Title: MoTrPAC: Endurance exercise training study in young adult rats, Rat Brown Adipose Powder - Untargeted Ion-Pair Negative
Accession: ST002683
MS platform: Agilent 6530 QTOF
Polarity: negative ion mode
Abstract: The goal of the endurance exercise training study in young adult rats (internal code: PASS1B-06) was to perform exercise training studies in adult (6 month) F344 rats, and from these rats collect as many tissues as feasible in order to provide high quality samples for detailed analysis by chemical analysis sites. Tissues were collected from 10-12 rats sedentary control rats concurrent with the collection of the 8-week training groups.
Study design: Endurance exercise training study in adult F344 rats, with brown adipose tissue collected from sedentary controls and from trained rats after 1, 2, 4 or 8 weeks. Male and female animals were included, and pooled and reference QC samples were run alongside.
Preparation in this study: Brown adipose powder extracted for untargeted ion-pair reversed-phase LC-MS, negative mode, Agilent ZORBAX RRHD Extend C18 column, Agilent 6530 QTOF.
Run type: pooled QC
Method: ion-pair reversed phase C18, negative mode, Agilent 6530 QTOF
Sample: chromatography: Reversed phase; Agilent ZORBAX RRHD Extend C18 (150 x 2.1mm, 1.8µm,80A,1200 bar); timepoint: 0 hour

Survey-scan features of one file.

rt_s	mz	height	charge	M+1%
863	1086.006	3.4e3	-	-
863	1162.010	3.3e3	-	-
863	520.058	3.3e3	-	-
863	1060.006	3.3e3	-	-
863	1186.013	3.2e3	-	-
863	774.980	3.2e3	-	-
863	1026.003	3.1e3	1	76
863	1170.011	3.1e3	-	-
863	1122.005	3.1e3	-	-
863	996.987	2.6e3	-	-
863	961.998	2.5e3	-	-
863	918.982	2.1e3	-	-
863	909.992	1.8e3	-	-
864	350.111	7.3e3	-	-
864	1061.911	6.4e3	-	-
864	309.141	5.1e3	-	-
864	1070.002	3.6e3	-	-
864	1130.009	3.6e3	-	-
864	1068.005	3.6e3	-	-
864	1061.999	3.4e3	-	-
864	1158.011	3.3e3	-	-
864	1190.012	3.2e3	-	-
864	991.996	3.1e3	-	-
864	969.992	2.9e3	-	-
864	987.994	2.8e3	-	-
864	965.997	2.6e3	-	-
864	915.995	2.6e3	-	-
864	947.988	2.5e3	1	73
864	933.992	2.3e3	1	88
864	859.972	2.3e3	1	68
865	440.142	5.4e3	-	-
865	1148.007	3.5e3	-	-
865	1178.014	3.5e3	-	-
865	1154.009	3.4e3	-	-
865	1066.005	3.4e3	-	-
865	1094.006	3.4e3	-	-
865	1064.003	3.4e3	-	-
865	1176.010	3.3e3	-	-
865	1050.002	3.3e3	-	-
865	1146.980	3.1e3	-	-
865	1016.003	3.1e3	-	-
865	1030.000	2.9e3	-	-
865	1092.011	2.9e3	-	-
865	963.995	2.6e3	-	-
865	937.996	2.2e3	-	-
865	947.997	2.2e3	-	-
865	893.980	2.1e3	-	-
865	360.133	1.9e3	-	-
866	1140.008	3.3e3	-	-
866	1146.013	3.2e3	-	-
866	1114.011	3.1e3	-	-
866	1008.004	3.0e3	-	-
866	1156.021	3.0e3	-	-
866	977.978	3.0e3	-	-
866	1003.995	3.0e3	-	-
866	1054.012	2.9e3	-	-
866	1006.000	2.7e3	-	-
866	985.997	2.6e3	-	-
867	1198.013	3.3e3	-	-
867	1042.002	3.1e3	-	-
867	1002.000	3.0e3	-	-
867	1019.996	2.8e3	-	-
867	648.309	2.7e3	-	-
867	970.991	2.3e3	-	-
867	937.984	2.0e3	-	-
867	946.997	1.8e3	-	-
868	872.192	7.3e3	-	-
868	617.270	7.2e3	1	42
868	957.167	6.7e3	1	35
868	702.244	6.2e3	1	41
868	1042.140	5.4e3	1	47
868	983.968	5.2e3	-	-
868	595.289	4.9e3	1	52
868	1127.112	4.6e3	1	55
868	379.141	4.2e3	-	-
868	271.217	3.6e3	-	-
868	1048.002	3.5e3	-	-
868	1112.007	3.4e3	-	-
868	1138.007	3.3e3	-	-
868	1134.009	3.3e3	-	-
868	1188.154	2.1e3	-	-
868	921.998	2.0e3	-	-
868	911.996	1.9e3	-	-
868	1029.000	1.9e3	-	-
869	1146.883	6.9e3	-	-
869	1142.008	3.7e3	-	-
869	1156.010	3.4e3	-	-
869	1166.010	3.3e3	-	-
869	1058.003	3.2e3	-	-
869	1036.004	2.9e3	1	57
869	981.994	2.7e3	-	-
869	141.011	2.3e3	-	-
869	939.998	2.0e3	-	-
869	1103.183	2.0e3	-	-
869	586.308	1.9e3	-	-
869	917.981	1.8e3	-	-
870	794.922	5.3e3	-	-
870	472.321	3.8e3	-	-
870	1082.005	3.3e3	-	-
870	927.991	2.2e3	1	73
871	389.293	5.2e3	1	38
871	1117.001	2.3e3	-	-
871	931.989	1.9e3	-	-
872	388.232	7.0e3	-	-
872	291.186	2.9e3	-	-
872	977.997	2.5e3	1	76
874	494.313	3.0e3	-	-
874	1062.994	2.2e3	-	-
874	1119.005	1.9e3	-	-
875	283.230	4.6e3	-	-
875	489.351	4.0e3	1	41
875	494.279	3.7e3	-	-
875	1013.997	2.7e3	-	-
875	581.316	2.6e3	1	35
875	899.986	1.8e3	-	-
876	1075.946	6.9e3	-	-
876	1160.913	5.2e3	-	-
876	283.253	3.2e3	-	-
876	991.981	2.9e3	1	69
876	255.223	1.9e3	-	-
877	990.961	7.3e3	-	-
877	496.289	6.2e3	1	34
877	527.311	3.6e3	-	-
877	568.085	2.6e3	-	-
877	518.255	2.4e3	-	-
878	279.156	6.3e3	-	-
878	1155.162	5.3e3	1	53
878	844.923	5.1e3	-	-
878	227.195	3.7e3	-	-
878	754.500	3.6e3	-	-
878	374.154	3.3e3	-	-
878	745.449	2.6e3	-	-
878	100.930	2.5e3	-	-
878	631.290	2.5e3	1	54
878	1161.993	2.3e3	-	-
878	1072.187	2.2e3	-	-
878	893.996	1.8e3	-	-
879	482.113	7.7e3	1	40
879	557.413	7.1e3	-	-
879	816.261	6.5e3	1	53
879	731.285	5.4e3	1	43
879	1064.434	3.2e3	-	-
879	554.438	3.0e3	-	-
879	810.573	2.8e3	-	-
879	902.237	2.8e3	-	-
879	299.250	2.3e3	-	-
879	602.318	2.2e3	-	-
879	293.171	2.2e3	-	-
879	609.312	2.1e3	-	-
879	950.001	2.0e3	-	-
879	1192.020	1.9e3	-	-
879	648.306	1.8e3	-	-
880	824.533	5.8e3	1	54
880	752.474	3.3e3	-	-
881	323.161	5.0e3	-	-
881	570.313	2.5e3	-	-
881	478.138	2.0e3	-	-
881	607.363	1.8e3	-	-
882	1070.187	7.8e3	1	41
882	979.999	7.2e3	-	-
882	603.294	5.9e3	1	38
882	901.239	5.2e3	-	-
882	685.417	4.7e3	-	-
882	389.302	4.3e3	-	-
882	284.141	3.8e3	-	-
882	328.186	3.7e3	-	-
882	734.396	3.3e3	1	71
882	561.347	3.2e3	-	-
882	1149.411	2.8e3	-	-
882	382.124	2.7e3	-	-
882	565.318	2.5e3	-	-
882	1188.023	1.9e3	-	-
883	990.974	7.3e3	-	-
883	600.319	2.5e3	-	-
883	497.305	2.5e3	-	-
883	1180.026	2.2e3	-	-
883	1060.015	2.0e3	-	-
883	753.480	2.0e3	-	-
883	1046.014	1.9e3	-	-
883	1096.023	1.9e3	-	-
883	545.263	1.9e3	-	-
884	526.309	4.1e3	-	-
884	352.239	2.1e3	-	-
884	1070.011	1.9e3	-	-
884	1040.012	1.8e3	-	-
885	1030.020	1.8e3	-	-
886	485.278	3.2e3	-	-
886	1122.999	3.0e3	-	-
886	1128.031	2.0e3	-	-
886	1148.026	1.9e3	-	-
887	826.787	7.9e3	-	-
887	401.899	7.6e3	-	-
887	911.764	6.7e3	-	-
887	1081.718	5.2e3	-	-
887	231.943	5.0e3	-	-
887	496.313	4.7e3	-	-
887	894.945	3.7e3	-	-
887	489.366	3.4e3	1	45
887	1166.695	3.1e3	-	-
887	1038.018	2.6e3	-	-
888	557.428	7.3e3	1	30
888	249.186	4.9e3	-	-
888	299.259	3.9e3	-	-
888	637.063	1.8e3	-	-
889	573.321	2.7e3	-	-
889	669.298	2.2e3	-	-
889	921.029	2.2e3	1	54
889	914.273	2.1e3	-	-
889	493.337	1.9e3	-	-
889	1006.006	1.9e3	1	69
890	609.256	5.5e3	-	-
890	496.143	5.4e3	1	39
890	829.294	4.6e3	1	40
890	666.098	3.7e3	-	-
890	1174.963	3.5e3	-	-
890	531.273	3.3e3	-	-
890	570.328	2.9e3	-	-
890	659.343	2.7e3	-	-
890	694.235	2.7e3	-	-
890	637.361	2.5e3	1	61
890	744.319	2.1e3	-	-
890	1014.271	2.0e3	-	-
890	571.332	1.8e3	-	-
891	755.212	7.1e3	1	36
891	591.392	6.6e3	1	26
891	848.451	6.0e3	1	50
891	520.268	5.4e3	-	-
891	840.188	4.4e3	-	-
891	450.261	4.3e3	-	-
891	310.163	3.3e3	-	-
891	1018.407	3.2e3	-	-
891	554.300	2.5e3	-	-
891	640.285	2.5e3	-	-
891	818.500	2.1e3	1	58
891	1095.117	2.1e3	-	-
891	1006.016	2.1e3	-	-
892	552.331	7.3e3	1	28
892	557.382	5.5e3	1	40
892	933.425	4.5e3	1	44
892	378.155	3.2e3	-	-
892	1010.141	2.8e3	-	-
892	1103.381	2.3e3	-	-
892	1180.085	1.8e3	-	-
893	507.274	6.7e3	-	-
893	653.300	6.4e3	1	46
893	407.188	6.3e3	1	31
893	652.380	4.0e3	-	-
893	925.167	3.4e3	-	-
893	497.315	2.2e3	-	-
894	751.276	7.0e3	-	-
894	836.252	6.8e3	-	-
894	929.493	4.9e3	1	56
894	1014.471	2.8e3	-	-
894	415.354	2.1e3	-	-
894	566.333	2.0e3	-	-
894	1100.454	1.8e3	-	-
895	920.028	6.6e3	-	-
895	758.335	6.4e3	1	41
895	928.292	4.6e3	1	44
895	1089.988	4.6e3	-	-
895	367.217	4.3e3	-	-
895	1098.245	3.2e3	1	69
895	852.584	2.9e3	-	-
895	337.185	2.8e3	-	-
895	1183.222	2.6e3	-	-
895	467.313	2.4e3	-	-
896	843.312	7.0e3	1	52
896	297.244	5.2e3	1	20
896	1005.006	4.9e3	-	-
896	572.317	4.4e3	-	-
896	1013.268	4.2e3	-	-
896	977.493	3.1e3	-	-
896	944.944	2.9e3	-	-
896	435.211	2.3e3	-	-
897	714.298	6.3e3	1	36
897	892.518	5.8e3	-	-
897	570.304	5.8e3	-	-
897	884.255	2.9e3	-	-
897	799.276	2.8e3	-	-
897	969.230	2.1e3	-	-
897	811.515	2.0e3	-	-
898	528.276	7.9e3	-	-
898	953.494	7.8e3	1	60
898	1038.473	4.6e3	1	44
898	1123.449	4.3e3	1	40
898	279.233	4.1e3	-	-
898	411.243	3.4e3	-	-
898	100.934	2.3e3	-	-
898	740.255	1.9e3	-	-
899	1030.210	7.4e3	1	48
899	1115.187	5.5e3	1	42
899	1043.611	5.5e3	1	54
899	684.349	5.3e3	1	35
899	502.287	3.8e3	-	-
899	854.501	2.9e3	-	-
899	611.274	2.9e3	1	37
900	687.326	7.3e3	1	27
900	360.180	2.6e3	-	-
900	455.269	2.2e3	-	-
900	656.267	2.0e3	-	-
901	540.331	8.2e3	1	39
901	572.301	4.1e3	1	32
901	357.205	3.2e3	1	39
901	561.257	3.2e3	1	32
901	1019.611	2.8e3	-	-
901	794.533	2.3e3	-	-
901	628.285	2.1e3	-	-
902	844.516	6.1e3	-	-
902	504.309	2.8e3	-	-
902	727.376	2.7e3	1	43
903	660.349	7.6e3	1	43
903	830.501	4.6e3	1	44
903	1097.678	2.8e3	-	-
903	353.216	2.1e3	-	-
903	846.520	1.8e3	-	-
904	1176.163	5.4e3	1	32
904	671.352	4.8e3	1	29
904	283.264	4.7e3	-	-
904	349.205	4.0e3	-	-
904	447.215	3.7e3	-	-
904	943.511	3.7e3	1	71
904	509.289	3.4e3	-	-
904	608.351	3.2e3	-	-
904	333.206	3.1e3	-	-
904	1047.487	2.3e3	-	-
904	519.366	2.3e3	-	-
904	1028.486	2.2e3	-	-
904	1113.465	1.9e3	-	-
904	816.484	1.8e3	-	-
905	769.380	3.3e3	1	51
905	887.500	2.3e3	-	-
905	797.424	2.0e3	-	-
905	421.204	1.8e3	-	-
906	679.110	5.3e3	1	27
906	711.385	3.7e3	1	53
906	849.065	3.5e3	-	-
906	483.273	3.3e3	-	-
906	682.284	2.5e3	-	-
906	484.277	2.3e3	-	-
906	1104.001	2.1e3	-	-
906	568.312	2.0e3	-	-
906	975.501	2.0e3	-	-
906	767.259	1.9e3	-	-
907	509.156	6.5e3	1	25
907	594.133	5.7e3	1	41
907	764.089	4.3e3	1	23
907	628.362	4.2e3	-	-
907	271.229	2.6e3	-	-
907	405.261	1.9e3	-	-
908	982.209	8.1e3	1	36
908	452.279	5.8e3	1	22
908	834.532	4.2e3	1	53
908	595.385	3.0e3	-	-
908	570.329	2.9e3	-	-
908	569.323	2.9e3	-	-
908	806.500	2.2e3	-	-
908	919.512	1.8e3	1	61
909	239.202	7.5e3	1	17
909	573.423	6.8e3	1	40
909	1067.187	5.7e3	1	33
909	1152.164	4.4e3	1	29
909	1052.653	4.3e3	-	-
909	636.355	2.8e3	-	-
910	996.743	4.6e3	-	-
910	607.261	3.8e3	-	-
910	473.232	3.5e3	-	-
910	741.398	3.1e3	1	42
910	457.402	2.4e3	-	-
911	509.289	8.1e3	1	30
911	911.765	5.4e3	-	-
911	1166.698	2.9e3	-	-
911	934.043	2.8e3	-	-
911	1019.020	2.8e3	-	-
911	352.245	2.5e3	-	-
911	839.426	2.0e3	-	-
911	779.411	1.8e3	-	-
912	826.788	7.3e3	-	-
912	593.305	7.0e3	1	39
912	743.412	4.7e3	1	63
912	367.232	4.0e3	1	36
912	1081.720	3.7e3	-	-
912	1122.997	2.0e3	-	-
912	737.402	1.8e3	-	-
913	568.330	2.6e3	-	-
913	659.354	2.0e3	-	-
914	549.322	7.6e3	1	41
914	673.369	6.4e3	1	37
914	716.257	5.9e3	-	-
914	801.235	4.5e3	-	-
914	692.316	4.4e3	1	31
914	719.276	3.9e3	1	28
914	886.214	3.3e3	-	-
914	670.394	3.2e3	-	-
914	458.350	2.9e3	-	-
914	568.322	2.8e3	-	-
914	971.190	2.7e3	-	-
914	483.130	2.7e3	-	-
914	468.199	2.6e3	-	-
914	758.347	2.5e3	-	-
914	1056.167	2.5e3	-	-
